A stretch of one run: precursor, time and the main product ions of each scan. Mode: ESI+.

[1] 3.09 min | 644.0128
mass_to_charge = { 167.029, 239.024, 260.011, 273.067, 409.104, 411.209, 431.081, 433.093, 448.175, 464.142, 497.163, 498.179, 503.085, 531.909, 558.606, 577.119, 586.946, 602.012, 625.567, 627.380, 639.973, 644.006 };
intensity = { 8, 8, 10, 8, 10, 8, 8, 15, 11, 11, 13, 11, 13, 10, 9, 14, 11, 10, 8, 9, 10, 100 };

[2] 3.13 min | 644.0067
mass_to_charge = { 140.062, 152.113, 155.111, 158.007, 165.079, 179.016, 195.014, 233.079, 244.108, 246.128, 290.990, 310.950, 345.154, 391.953, 483.726, 517.972, 575.565, 577.126, 599.060, 600.142, 602.004, 644.006 };
intensity = { 5, 7, 5, 6, 6, 5, 6, 6, 6, 5, 6, 7, 5, 5, 6, 7, 5, 8, 6, 6, 5, 100 };

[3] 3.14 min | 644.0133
mass_to_charge = { 213.008, 272.060, 292.873, 302.992, 315.991, 328.910, 337.203, 426.221, 440.111, 447.017, 463.382, 469.026, 473.679, 478.784, 499.056, 501.349, 524.312, 524.940, 587.091, 602.021, 641.031, 644.008 };
intensity = { 6, 6, 6, 7, 7, 6, 8, 6, 6, 6, 8, 7, 6, 6, 7, 6, 9, 8, 7, 7, 7, 100 };

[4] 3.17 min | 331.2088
mass_to_charge = { 137.054, 144.007, 149.058, 161.043, 162.052, 169.015, 215.026, 227.020, 233.986, 245.015, 255.117, 258.937, 260.985, 274.939, 284.916, 286.192, 294.696, 311.041, 313.228, 329.144, 329.193, 331.210 };
intensity = { 2, 1, 7, 2, 2, 2, 1, 1, 2, 2, 1, 2, 1, 2, 1, 3, 1, 1, 2, 1, 13, 100 };

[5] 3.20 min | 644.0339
mass_to_charge = { 140.076, 147.041, 200.023, 230.077, 277.058, 298.032, 321.048, 404.191, 456.112, 462.484, 470.485, 475.436, 479.504, 533.699, 537.253, 554.094, 565.067, 611.217, 617.754, 626.321, 640.935, 641.004 };
intensity = { 30, 21, 36, 28, 26, 25, 21, 28, 24, 24, 22, 29, 24, 29, 28, 21, 21, 21, 27, 21, 35, 100 };

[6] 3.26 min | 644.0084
mass_to_charge = { 183.063, 227.052, 296.928, 332.087, 340.072, 363.092, 433.997, 442.075, 467.133, 469.177, 480.050, 482.186, 506.512, 530.125, 531.320, 532.218, 537.110, 588.451, 600.019, 640.996, 641.244, 644.012 };
intensity = { 13, 5, 6, 6, 6, 7, 7, 9, 6, 5, 6, 5, 6, 6, 6, 9, 6, 7, 8, 10, 5, 100 };

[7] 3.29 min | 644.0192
mass_to_charge = { 145.025, 163.036, 177.049, 179.905, 185.159, 191.034, 239.054, 307.888, 320.138, 448.319, 470.151, 487.061, 487.421, 497.239, 514.037, 546.636, 569.860, 607.401, 641.010, 641.493, 642.284, 644.015 };
intensity = { 7, 6, 8, 6, 6, 12, 7, 7, 7, 7, 8, 8, 10, 9, 7, 7, 9, 8, 8, 6, 15, 100 };

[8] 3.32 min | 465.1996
mass_to_charge = { 84.083, 98.059, 110.069, 121.027, 129.066, 161.129, 173.130, 208.060, 259.100, 266.856, 285.054, 302.995, 319.912, 344.181, 350.018, 361.197, 395.028, 401.146, 417.191, 451.959, 457.948, 465.196 };
intensity = { 14, 9, 12, 10, 8, 9, 11, 9, 9, 10, 9, 9, 11, 10, 10, 8, 15, 8, 11, 8, 12, 100 };

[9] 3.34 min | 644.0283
mass_to_charge = { 157.135, 168.061, 177.047, 179.009, 223.977, 226.979, 253.020, 312.005, 390.838, 399.686, 438.792, 461.054, 473.667, 515.993, 542.083, 582.011, 586.017, 603.018, 609.831, 640.999, 641.327, 642.319 };
intensity = { 63, 52, 63, 61, 56, 52, 63, 100, 59, 59, 54, 57, 63, 57, 56, 57, 76, 56, 65, 78, 83, 65 };

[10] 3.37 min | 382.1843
mass_to_charge = { 119.048, 147.044, 148.047, 218.118, 219.123, 235.144, 261.120, 303.056, 331.214, 382.186 };
intensity = { 13, 100, 13, 11, 11, 59, 5, 5, 6, 14 };

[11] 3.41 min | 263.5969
mass_to_charge = { 81.067, 110.071, 133.014, 147.045, 172.999, 177.057, 191.033, 192.015, 195.033, 203.994, 213.975, 216.991, 218.126, 225.071, 234.078, 237.082, 240.769, 243.084, 245.039, 252.087, 254.013, 254.033 };
intensity = { 7, 11, 7, 9, 7, 9, 9, 6, 6, 6, 9, 6, 6, 31, 56, 7, 8, 100, 7, 10, 8, 12 };

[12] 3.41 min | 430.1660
mass_to_charge = { 117.030, 120.856, 145.030, 147.045, 177.055, 195.034, 218.120, 234.074, 235.011, 235.998, 237.006, 248.146, 276.022, 277.033, 292.090, 306.070, 325.066, 325.096, 350.134, 366.060, 386.302, 430.167 };
intensity = { 3, 3, 12, 27, 11, 3, 3, 6, 3, 3, 3, 3, 3, 3, 4, 4, 3, 3, 3, 3, 4, 100 };

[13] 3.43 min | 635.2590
mass_to_charge = { 110.075, 145.029, 147.044, 177.060, 204.982, 319.069, 349.036, 362.818, 385.067, 406.366, 411.188, 430.163, 430.670, 431.119, 433.182, 434.172, 449.144, 452.112, 467.149, 485.161, 508.607, 554.267 };
intensity = { 8, 20, 15, 21, 8, 10, 10, 9, 10, 10, 10, 100, 67, 9, 10, 10, 10, 8, 20, 17, 9, 10 };

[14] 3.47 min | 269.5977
mass_to_charge = { 145.028, 163.044, 172.992, 177.056, 205.032, 210.052, 214.043, 216.996, 218.996, 220.004, 240.054, 240.080, 248.122, 249.042, 249.084, 249.725, 253.026, 254.008, 257.077, 258.088, 267.055, 267.095 };
intensity = { 7, 7, 7, 32, 8, 6, 15, 6, 11, 7, 9, 100, 7, 6, 42, 7, 11, 9, 7, 56, 8, 48 };

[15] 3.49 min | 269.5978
mass_to_charge = { 131.046, 133.031, 145.027, 149.060, 156.012, 177.055, 190.098, 194.081, 218.988, 235.009, 240.078, 240.283, 248.129, 249.086, 249.306, 249.741, 253.029, 255.010, 257.078, 258.090, 267.096, 268.044 };
intensity = { 10, 9, 17, 10, 10, 23, 9, 10, 12, 18, 74, 9, 31, 100, 10, 11, 11, 10, 28, 78, 17, 13 };

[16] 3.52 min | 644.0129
mass_to_charge = { 130.063, 149.047, 149.063, 177.058, 203.833, 207.061, 270.053, 327.165, 328.804, 343.379, 357.234, 449.192, 450.726, 451.155, 462.683, 499.933, 582.787, 625.215, 630.186, 641.511, 642.355, 644.013 };
intensity = { 6, 6, 6, 13, 5, 6, 6, 6, 6, 10, 6, 6, 6, 6, 6, 6, 5, 6, 6, 6, 7, 100 };

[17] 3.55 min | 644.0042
mass_to_charge = { 116.030, 216.916, 247.940, 268.945, 287.941, 308.101, 314.040, 407.845, 433.732, 442.934, 456.696, 517.808, 530.482, 565.453, 581.993, 583.256, 596.160, 602.016, 623.870, 641.010, 641.361, 644.007 };
intensity = { 8, 9, 8, 7, 8, 8, 8, 8, 9, 10, 9, 9, 10, 8, 9, 9, 8, 13, 8, 10, 19, 100 };

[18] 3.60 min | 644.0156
mass_to_charge = { 85.032, 121.066, 151.065, 173.014, 198.923, 212.914, 229.154, 322.965, 325.958, 328.977, 370.990, 470.155, 482.135, 518.232, 522.989, 533.616, 539.167, 581.995, 594.878, 602.018, 641.275, 644.011 };
intensity = { 10, 10, 11, 7, 9, 9, 16, 8, 9, 13, 10, 9, 8, 10, 11, 9, 8, 8, 7, 8, 10, 100 };

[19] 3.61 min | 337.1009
mass_to_charge = { 133.066, 147.043, 149.121, 166.020, 175.037, 177.050, 181.124, 185.026, 187.061, 199.004, 207.068, 209.072, 235.989, 237.160, 239.025, 243.035, 246.057, 276.731, 291.035, 314.206, 335.219, 337.106 };
intensity = { 4, 5, 3, 4, 5, 3, 5, 3, 4, 4, 24, 4, 3, 4, 4, 5, 3, 4, 3, 6, 4, 100 };

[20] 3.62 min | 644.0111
mass_to_charge = { 84.045, 86.094, 147.082, 159.074, 178.059, 194.947, 195.045, 273.986, 286.185, 297.156, 300.046, 424.113, 431.661, 441.005, 444.064, 545.808, 573.367, 589.164, 599.398, 602.024, 641.227, 644.014 };
intensity = { 9, 9, 11, 10, 13, 11, 9, 12, 10, 10, 13, 10, 14, 10, 9, 11, 9, 11, 10, 19, 9, 100 };

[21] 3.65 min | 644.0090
mass_to_charge = { 132.971, 147.045, 160.133, 205.087, 223.147, 243.019, 247.079, 275.119, 290.976, 376.089, 434.987, 482.159, 485.173, 520.073, 562.016, 584.607, 601.098, 604.898, 622.029, 627.026, 641.489, 644.016 };
intensity = { 7, 10, 8, 7, 7, 7, 18, 7, 7, 8, 9, 8, 10, 7, 7, 13, 7, 7, 7, 7, 11, 100 };

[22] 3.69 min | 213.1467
mass_to_charge = { 84.961, 125.052, 126.988, 140.998, 144.001, 147.194, 149.057, 149.942, 155.154, 158.929, 166.987, 170.927, 172.959, 175.014, 194.947, 198.999, 213.147 };
intensity = { 7, 9, 4, 5, 8, 9, 8, 12, 6, 4, 6, 6, 7, 9, 5, 6, 100 };

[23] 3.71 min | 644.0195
mass_to_charge = { 178.998, 187.061, 221.964, 282.182, 287.157, 303.091, 321.053, 361.164, 382.863, 416.953, 430.421, 457.181, 508.974, 520.236, 540.634, 563.197, 564.968, 572.987, 581.776, 622.045, 641.324, 644.016 };
intensity = { 6, 6, 7, 7, 6, 8, 7, 6, 8, 12, 7, 7, 6, 6, 8, 6, 6, 6, 6, 8, 6, 100 };

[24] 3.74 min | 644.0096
mass_to_charge = { 86.099, 147.117, 163.050, 240.083, 378.997, 397.820, 398.311, 402.163, 444.751, 446.947, 494.146, 514.121, 534.964, 548.605, 554.060, 554.113, 584.451, 601.247, 622.030, 641.016, 642.280, 644.008 };
intensity = { 7, 8, 7, 7, 7, 8, 7, 8, 7, 7, 10, 10, 8, 8, 8, 8, 7, 8, 7, 18, 8, 100 };

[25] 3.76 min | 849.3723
mass_to_charge = { 119.054, 147.043, 177.058, 201.058, 323.095, 324.097, 366.030, 394.167, 410.228, 411.202, 439.187, 585.228, 586.224, 615.240, 616.231, 616.278, 735.797, 745.460, 763.169, 766.885, 800.864, 849.370 };
intensity = { 17, 26, 50, 11, 51, 16, 9, 11, 10, 11, 47, 9, 8, 12, 17, 8, 9, 11, 9, 9, 9, 100 };

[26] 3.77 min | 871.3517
mass_to_charge = { 145.022, 268.992, 285.102, 313.110, 360.049, 413.218, 418.830, 419.027, 419.177, 444.174, 458.542, 501.159, 515.031, 595.215, 609.163, 622.021, 630.927, 631.115, 634.590, 682.252, 868.254, 871.359 };
intensity = { 6, 6, 6, 5, 5, 6, 5, 8, 7, 6, 6, 6, 7, 7, 6, 6, 6, 5, 7, 6, 6, 100 };

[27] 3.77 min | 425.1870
mass_to_charge = { 79.941, 117.047, 145.030, 147.043, 162.008, 177.053, 178.059, 191.064, 201.009, 234.063, 235.145, 237.028, 237.168, 270.070, 275.124, 281.042, 323.088, 324.092, 377.018, 395.007, 397.866, 422.164 };
intensity = { 8, 9, 19, 61, 10, 100, 19, 9, 16, 9, 8, 8, 9, 8, 8, 9, 13, 20, 10, 8, 11, 10 };

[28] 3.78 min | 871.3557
mass_to_charge = { 162.057, 234.155, 244.084, 251.128, 259.882, 380.063, 434.182, 496.734, 549.186, 560.587, 595.216, 602.035, 607.561, 628.151, 661.019, 670.650, 707.825, 741.160, 783.260, 809.933, 863.265, 871.353 };
intensity = { 7, 8, 6, 6, 8, 6, 6, 6, 6, 7, 8, 6, 6, 9, 9, 7, 8, 7, 9, 7, 7, 100 };

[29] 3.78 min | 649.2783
mass_to_charge = { 145.027, 155.080, 167.070, 177.060, 201.053, 202.058, 213.057, 231.062, 247.077, 275.066, 303.071, 307.098, 335.092, 336.099, 367.113, 368.122, 385.129, 473.223, 503.076, 619.262, 620.266, 649.270 };
intensity = { 12, 14, 60, 15, 52, 18, 34, 15, 13, 17, 11, 14, 72, 12, 67, 47, 68, 15, 12, 12, 17, 100 };

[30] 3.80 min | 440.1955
mass_to_charge = { 117.033, 145.029, 149.062, 177.054, 178.057, 263.070, 265.156, 296.102, 323.093, 438.230, 440.196 };
intensity = { 5, 22, 5, 100, 21, 7, 6, 5, 12, 4, 7 };

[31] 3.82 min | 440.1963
mass_to_charge = { 115.993, 117.032, 145.029, 149.062, 177.055, 178.058, 201.055, 263.073, 291.068, 293.070, 293.815, 297.088, 323.082, 324.106, 330.164 };
intensity = { 4, 13, 22, 10, 100, 10, 5, 4, 4, 4, 4, 5, 8, 5, 5 };

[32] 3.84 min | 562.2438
mass_to_charge = { 97.990, 136.014, 137.056, 145.025, 177.055, 178.019, 184.873, 193.049, 195.110, 235.080, 249.018, 261.110, 264.146, 271.124, 306.997, 339.233, 391.964, 455.212, 465.022, 525.314, 545.197, 554.251 };
intensity = { 8, 9, 8, 20, 100, 10, 8, 14, 10, 8, 12, 8, 10, 9, 9, 11, 14, 9, 9, 9, 12, 11 };

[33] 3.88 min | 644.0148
mass_to_charge = { 110.071, 147.042, 177.054, 191.041, 271.132, 281.940, 299.133, 321.104, 463.901, 468.666, 470.256, 480.260, 498.257, 524.964, 561.066, 567.005, 584.553, 602.014, 608.514, 632.322, 641.003, 644.007 };
intensity = { 6, 9, 10, 8, 8, 6, 7, 6, 7, 7, 7, 10, 11, 7, 7, 9, 6, 10, 8, 7, 9, 100 };

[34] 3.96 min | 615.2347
mass_to_charge = { 145.025, 149.054, 177.055, 178.057, 201.055, 245.937, 252.935, 265.092, 294.192, 411.217, 417.250, 439.182, 440.190, 475.998, 496.314, 502.779, 554.115, 562.233, 570.527, 579.947, 596.762, 615.235 };
intensity = { 7, 6, 100, 17, 11, 7, 6, 6, 6, 8, 8, 41, 11, 7, 6, 6, 6, 6, 7, 8, 6, 42 };

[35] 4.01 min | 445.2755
mass_to_charge = { 95.969, 112.088, 141.014, 142.938, 146.064, 151.043, 197.063, 221.083, 299.145, 334.055, 362.030, 363.038, 372.823, 385.249, 389.180, 396.718, 400.101, 411.258, 414.096, 430.193, 443.221, 445.277 };
intensity = { 8, 11, 9, 9, 9, 9, 8, 8, 13, 9, 8, 10, 10, 11, 10, 9, 14, 8, 11, 10, 12, 100 };

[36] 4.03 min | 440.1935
mass_to_charge = { 86.076, 117.030, 130.047, 143.090, 145.030, 177.031, 177.056, 178.056, 204.058, 257.188, 279.069, 280.949, 289.195, 308.069, 319.059, 325.031, 343.176, 351.085, 354.991, 375.966, 417.147 };
intensity = { 5, 5, 4, 5, 20, 5, 100, 15, 4, 5, 4, 5, 4, 4, 4, 4, 5, 11, 5, 5, 5 };

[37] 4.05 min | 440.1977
mass_to_charge = { 104.108, 115.023, 121.031, 145.027, 155.037, 177.053, 178.052, 179.071, 180.145, 251.062, 259.045, 273.170, 275.201, 293.059, 317.961, 319.057, 326.109, 351.094, 352.083, 375.142, 435.104, 437.938 };
intensity = { 8, 10, 8, 20, 8, 100, 13, 10, 9, 9, 9, 8, 9, 8, 8, 17, 9, 15, 10, 9, 12, 15 };

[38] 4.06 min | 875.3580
mass_to_charge = { 145.031, 167.066, 177.054, 178.056, 181.049, 281.108, 291.131, 325.110, 343.153, 351.088, 417.150, 417.172, 550.186, 565.203, 615.237, 666.116, 681.259, 857.341, 858.343, 871.359, 872.342, 873.354 };
intensity = { 12, 9, 100, 14, 15, 9, 42, 11, 11, 11, 13, 12, 16, 16, 9, 10, 10, 43, 11, 29, 23, 11 };

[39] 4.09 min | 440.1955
mass_to_charge = { 117.033, 145.030, 146.032, 149.058, 177.056, 178.058, 265.085, 292.138, 307.099, 308.059, 325.107, 351.086, 413.207 };
intensity = { 4, 16, 5, 6, 100, 22, 4, 5, 4, 5, 17, 8, 6 };

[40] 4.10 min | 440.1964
mass_to_charge = { 117.033, 145.027, 177.054, 178.059, 307.097, 325.110 };
intensity = { 10, 17, 100, 10, 4, 8 };

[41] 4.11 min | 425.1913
mass_to_charge = { 119.046, 145.028, 147.042, 148.046, 177.053, 178.060, 205.071, 214.951, 233.153, 276.045, 282.055, 308.068, 309.074, 326.104, 331.214, 351.063, 375.063, 381.995, 385.981, 422.161, 423.275, 425.194 };
intensity = { 13, 50, 82, 11, 100, 21, 8, 10, 9, 8, 11, 45, 9, 9, 13, 13, 11, 10, 9, 11, 9, 9 };

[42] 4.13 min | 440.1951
mass_to_charge = { 117.034, 145.028, 177.054, 178.058, 308.068, 325.113, 351.089, 422.165 };
intensity = { 4, 20, 100, 12, 13, 4, 7, 4 };

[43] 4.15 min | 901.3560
mass_to_charge = { 119.088, 168.098, 286.142, 337.108, 357.260, 381.085, 480.204, 501.073, 526.258, 543.472, 556.142, 582.041, 594.157, 628.424, 651.859, 678.715, 786.615, 800.990, 897.432, 898.876, 899.333, 901.358 };
intensity = { 8, 7, 7, 7, 6, 6, 8, 7, 6, 6, 8, 6, 6, 6, 6, 8, 8, 6, 8, 8, 11, 100 };

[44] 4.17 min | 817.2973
mass_to_charge = { 145.030, 147.039, 173.132, 177.056, 178.058, 335.089, 339.122, 340.122, 355.116, 355.263, 367.120, 373.278, 374.282, 391.280, 435.739, 439.194, 441.202, 637.208, 800.469, 813.329, 814.337, 817.289 };
intensity = { 12, 12, 11, 39, 20, 14, 10, 10, 19, 69, 26, 45, 16, 18, 10, 12, 24, 10, 10, 25, 12, 100 };

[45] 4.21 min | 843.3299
mass_to_charge = { 145.029, 177.054, 178.056, 192.101, 193.082, 291.133, 335.095, 353.106, 367.114, 407.158, 408.178, 440.193, 441.202, 598.684, 600.848, 619.584, 631.265, 690.756, 695.614, 825.293, 825.349, 843.340 };
intensity = { 30, 100, 7, 7, 9, 15, 11, 11, 10, 9, 7, 13, 13, 8, 6, 8, 11, 6, 6, 7, 7, 41 };

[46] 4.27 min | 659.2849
mass_to_charge = { 91.055, 148.006, 177.054, 177.084, 178.057, 207.130, 214.058, 265.156, 273.958, 291.134, 297.897, 307.139, 337.170, 351.083, 374.131, 423.174, 435.152, 501.127, 502.028, 565.931, 571.760, 583.393 };
intensity = { 10, 10, 100, 8, 23, 10, 11, 18, 10, 16, 9, 8, 8, 9, 9, 13, 11, 9, 9, 12, 10, 10 };

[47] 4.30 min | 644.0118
mass_to_charge = { 145.027, 149.134, 167.023, 171.015, 172.032, 177.042, 180.978, 270.019, 301.037, 382.161, 420.982, 432.823, 464.487, 519.004, 530.188, 568.038, 595.030, 598.806, 619.109, 623.015, 636.292, 644.010 };
intensity = { 11, 7, 8, 8, 10, 7, 7, 8, 7, 7, 9, 9, 7, 8, 8, 7, 11, 7, 9, 10, 10, 100 };

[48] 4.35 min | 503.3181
mass_to_charge = { 171.114, 208.067, 223.088, 267.104, 271.122, 276.938, 281.208, 299.117, 299.152, 300.133, 304.128, 315.132, 346.101, 425.961, 439.299, 440.017, 455.228, 484.980, 485.034, 491.503, 501.371, 503.319 };
intensity = { 6, 11, 5, 6, 6, 5, 6, 5, 8, 7, 5, 6, 6, 6, 6, 7, 7, 8, 5, 6, 7, 100 };

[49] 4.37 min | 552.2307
mass_to_charge = { 177.041, 177.062, 217.200, 325.112, 395.211, 395.239, 413.237, 414.244, 429.126, 431.255, 493.191, 494.197, 511.086, 511.202, 512.213, 513.210, 529.217, 530.211, 531.212, 533.210, 534.339, 547.214 };
intensity = { 9, 8, 8, 8, 9, 11, 49, 11, 9, 17, 28, 10, 10, 30, 13, 17, 100, 43, 13, 9, 9, 12 };

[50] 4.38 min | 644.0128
mass_to_charge = { 95.087, 124.992, 147.047, 155.067, 177.057, 180.098, 267.030, 288.117, 296.080, 301.061, 309.764, 327.163, 395.134, 400.189, 431.263, 469.742, 536.568, 537.674, 631.141, 637.174, 640.981, 644.007 };
intensity = { 9, 8, 13, 9, 24, 8, 9, 8, 9, 9, 16, 9, 9, 8, 10, 8, 9, 8, 10, 9, 8, 100 };

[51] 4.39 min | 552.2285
mass_to_charge = { 95.083, 163.146, 251.037, 283.120, 310.179, 331.170, 395.229, 396.230, 398.929, 413.235, 414.243, 431.253, 432.243, 464.237, 493.186, 494.206, 511.205, 513.200, 529.214, 530.222, 531.215, 549.711 };
intensity = { 7, 11, 9, 7, 8, 7, 15, 14, 7, 48, 12, 15, 21, 7, 22, 25, 39, 8, 100, 35, 18, 7 };

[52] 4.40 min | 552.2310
mass_to_charge = { 201.153, 204.142, 269.109, 357.283, 395.225, 396.229, 413.232, 414.236, 431.245, 432.249, 451.118, 493.193, 495.226, 511.205, 512.205, 529.218, 530.218, 531.229, 547.221, 548.222, 550.410, 552.226 };
intensity = { 7, 5, 6, 5, 28, 8, 32, 5, 16, 10, 5, 9, 5, 23, 7, 100, 23, 9, 6, 5, 4, 5 };

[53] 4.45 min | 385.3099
mass_to_charge = { 99.079, 121.103, 129.090, 130.091, 133.097, 135.116, 145.104, 147.119, 161.130, 171.119, 186.144, 199.149, 201.159, 213.166, 217.186, 227.182, 296.007, 323.280, 349.285, 367.305, 368.307, 385.306 };
intensity = { 10, 8, 13, 8, 9, 7, 9, 11, 14, 15, 8, 10, 10, 18, 8, 21, 8, 8, 14, 16, 11, 100 };

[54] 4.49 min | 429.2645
mass_to_charge = { 115.054, 119.001, 131.084, 177.030, 190.805, 198.139, 215.077, 289.081, 308.884, 311.972, 333.080, 341.731, 345.185, 368.674, 383.710, 384.260, 396.444, 410.172, 420.067, 427.023, 427.267, 429.258 };
intensity = { 5, 6, 5, 5, 9, 5, 8, 5, 5, 6, 8, 6, 8, 6, 7, 7, 7, 6, 6, 8, 10, 100 };

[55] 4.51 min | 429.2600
mass_to_charge = { 88.948, 107.084, 112.989, 157.091, 165.090, 170.999, 225.180, 232.916, 235.019, 240.911, 298.178, 303.089, 311.284, 352.081, 355.280, 358.074, 380.177, 397.966, 405.952, 409.056, 425.071, 429.257 };
intensity = { 15, 10, 10, 10, 12, 11, 14, 15, 13, 10, 13, 11, 18, 16, 10, 15, 12, 10, 12, 10, 10, 100 };

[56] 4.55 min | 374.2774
mass_to_charge = { 145.101, 159.116, 199.147, 213.164, 227.180, 239.180, 245.153, 254.201, 273.183, 337.252, 355.263, 356.266, 374.277 };
intensity = { 4, 5, 6, 7, 6, 8, 8, 7, 4, 5, 100, 28, 9 };

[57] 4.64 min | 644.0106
mass_to_charge = { 123.005, 159.007, 177.057, 265.984, 283.047, 291.159, 338.111, 340.135, 344.860, 353.012, 371.967, 381.107, 399.077, 481.010, 528.195, 583.152, 599.664, 622.034, 623.500, 632.246, 642.396, 644.010 };
intensity = { 9, 8, 7, 8, 7, 7, 9, 9, 7, 7, 8, 8, 7, 10, 7, 12, 8, 10, 10, 8, 8, 100 };

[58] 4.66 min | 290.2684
mass_to_charge = { 81.072, 97.090, 154.069, 176.960, 182.930, 224.128, 227.750, 229.243, 238.169, 242.250, 242.895, 243.248, 267.052, 273.140, 290.272 };
intensity = { 7, 8, 6, 7, 6, 8, 6, 5, 8, 17, 5, 6, 5, 9, 100 };

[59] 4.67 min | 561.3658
mass_to_charge = { 109.101, 123.123, 168.041, 175.143, 177.044, 207.032, 213.113, 272.062, 301.998, 316.044, 317.070, 345.093, 367.335, 386.982, 395.179, 425.516, 459.508, 482.921, 510.984, 535.143, 559.177, 561.363 };
intensity = { 8, 14, 8, 10, 13, 11, 9, 13, 9, 8, 8, 8, 13, 10, 11, 8, 32, 9, 10, 10, 8, 100 };

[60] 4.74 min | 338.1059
mass_to_charge = { 117.069, 141.046, 143.050, 163.984, 180.101, 190.166, 227.056, 245.099, 282.026, 282.826, 293.204, 295.054, 296.895, 303.050, 320.083, 322.158, 323.235, 331.212, 336.184, 338.107 };
intensity = { 25, 25, 23, 22, 33, 24, 18, 25, 19, 16, 25, 29, 23, 21, 35, 17, 26, 25, 32, 100 };

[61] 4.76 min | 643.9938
mass_to_charge = { 101.061, 104.069, 156.937, 159.095, 176.031, 189.052, 286.092, 383.902, 395.153, 413.246, 420.755, 421.087, 443.467, 469.262, 491.468, 513.118, 545.183, 557.045, 577.999, 580.298, 602.030, 641.493 };
intensity = { 52, 59, 87, 57, 54, 50, 67, 57, 61, 48, 57, 65, 50, 72, 65, 61, 52, 63, 57, 74, 100, 72 };

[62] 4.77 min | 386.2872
mass_to_charge = { 85.029, 95.084, 109.098, 170.996, 188.127, 191.007, 238.044, 245.183, 272.973, 275.007, 285.256, 311.079, 312.310, 327.222, 328.255, 338.195, 349.015, 360.031, 362.230, 366.101, 384.274, 386.291 };
intensity = { 7, 9, 12, 4, 4, 5, 4, 5, 4, 4, 4, 4, 4, 5, 7, 4, 4, 5, 4, 4, 9, 100 };

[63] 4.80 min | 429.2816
mass_to_charge = { 86.100, 107.085, 127.036, 168.038, 179.093, 201.154, 203.181, 228.117, 277.142, 289.083, 294.230, 308.004, 309.148, 331.012, 333.069, 372.251, 383.244, 393.059, 394.927, 407.084, 413.312, 429.281 };
intensity = { 11, 8, 7, 8, 7, 7, 7, 8, 7, 7, 7, 8, 7, 9, 12, 11, 10, 10, 8, 11, 11, 100 };

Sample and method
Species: Homo sapiens
Mass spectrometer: impact
This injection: extract: ethanol-water (9:1); time: day 18; clinical group: healthy; material: feces; method: C18 reverse phase, ESI positive, Maxis Impact HD
Dataset: Malawi Legume Study
Keywords: Stool, metabolomics
